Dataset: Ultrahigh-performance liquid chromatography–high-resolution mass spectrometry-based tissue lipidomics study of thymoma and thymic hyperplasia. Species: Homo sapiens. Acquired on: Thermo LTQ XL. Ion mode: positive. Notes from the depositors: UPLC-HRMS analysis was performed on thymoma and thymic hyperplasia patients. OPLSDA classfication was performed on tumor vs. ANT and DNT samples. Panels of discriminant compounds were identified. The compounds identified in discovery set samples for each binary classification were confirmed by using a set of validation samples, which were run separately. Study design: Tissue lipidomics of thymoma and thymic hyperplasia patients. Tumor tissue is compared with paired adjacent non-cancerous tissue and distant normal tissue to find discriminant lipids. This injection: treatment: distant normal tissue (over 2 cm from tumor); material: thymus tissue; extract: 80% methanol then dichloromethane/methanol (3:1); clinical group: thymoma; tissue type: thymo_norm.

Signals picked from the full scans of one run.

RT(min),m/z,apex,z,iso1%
0.08,113.107,6.7e4,-,-
0.14,113.107,7.6e4,-,-
0.14,145.169,6.7e4,-,-
0.14,115.122,6.3e4,-,-
0.20,174.160,8.1e4,-,-
0.24,115.122,7.3e4,-,-
0.30,113.107,7.4e4,-,-
0.32,145.169,5.8e4,-,-
0.45,1012.140,8.1e4,-,-
0.45,121.122,7.3e4,-,-
0.45,1011.338,6.5e4,-,-
0.45,384.346,6.5e4,1,13
0.45,985.332,2.8e4,-,-
0.45,985.732,2.6e4,-,-
0.45,1011.137,2.4e4,-,-
0.49,296.214,5.4e4,-,-
0.50,696.433,3.4e4,-,-
0.52,569.311,8.4e4,1,25
0.52,150.112,5.2e4,-,-
0.52,613.336,3.7e4,-,-
0.52,218.138,3.5e4,-,-
0.52,327.200,3.0e4,-,-
0.52,657.362,1.9e4,-,-
0.53,169.985,6.6e4,-,-
0.53,317.240,6.6e4,-,-
0.53,182.081,5.2e4,-,-
0.53,433.289,3.8e4,-,-
0.53,273.493,3.2e4,-,-
0.53,120.101,3.1e4,-,-
0.53,128.143,2.7e4,-,-
0.53,454.218,2.7e4,-,-
0.53,542.272,2.5e4,-,-
0.53,389.263,2.4e4,-,-
0.53,368.869,2.3e4,-,-
0.53,156.042,2.1e4,-,-
0.53,154.058,2.1e4,-,-
0.53,696.445,2.1e4,-,-
0.53,371.224,2.0e4,-,-
0.53,248.149,1.7e4,-,-
0.53,740.460,1.6e4,-,-
0.53,617.233,1.5e4,-,-
0.53,205.096,1.4e4,-,-
0.53,460.309,1.3e4,-,-
0.53,379.247,1.3e4,-,-
0.53,321.198,1.3e4,-,-
0.55,173.078,7.2e4,-,-
0.55,310.912,6.6e4,-,-
0.55,166.122,6.1e4,-,-
0.55,196.813,5.3e4,-,-
0.55,185.959,4.7e4,-,-
0.55,294.938,4.2e4,-,-
0.55,284.206,4.1e4,-,-
0.55,172.094,3.2e4,-,-
0.55,328.232,3.2e4,-,-
0.55,258.110,3.1e4,-,-
0.55,176.935,2.9e4,-,-
0.55,446.884,2.9e4,-,-
0.55,160.133,2.8e4,-,-
0.55,232.153,2.6e4,-,-
0.55,235.180,2.5e4,-,-
0.55,794.800,2.3e4,-,-
0.55,154.072,2.3e4,-,-
0.55,269.087,2.3e4,-,-
0.55,372.257,2.1e4,-,-
0.55,430.910,2.1e4,-,-
0.55,429.210,1.9e4,-,-
0.55,325.170,1.9e4,-,-
0.55,152.022,1.9e4,-,-
0.55,321.933,1.8e4,-,-
0.55,965.720,1.8e4,-,-
0.55,232.896,1.7e4,-,-
0.55,362.925,1.7e4,-,-
0.55,378.898,1.6e4,-,-
0.55,618.062,1.6e4,-,-
0.55,198.695,1.6e4,-,-
0.55,268.190,1.6e4,-,-
0.55,198.698,1.5e4,-,-
0.55,246.169,1.3e4,-,-
0.55,455.034,1.3e4,-,-
0.55,566.361,1.3e4,-,-
0.55,591.418,1.2e4,-,-
0.55,241.432,1.2e4,-,-
0.55,677.232,1.1e4,-,-
0.55,127.122,8.5e3,-,-
0.55,1111.629,7.2e3,-,-
0.56,212.149,5.2e4,-,-
0.56,196.812,4.5e4,-,-
0.56,673.336,4.4e4,1,35
0.56,326.886,4.4e4,-,-
0.56,283.741,3.7e4,-,-
0.56,158.117,3.6e4,-,-
0.56,262.237,3.2e4,-,-
0.56,163.978,3.1e4,-,-
0.56,112.895,3.0e4,-,-
0.56,198.702,2.7e4,-,-
0.56,717.362,2.6e4,-,-
0.56,240.180,2.3e4,-,-
0.56,242.925,2.2e4,-,-
0.56,168.123,1.9e4,-,-
0.56,198.707,1.5e4,-,-
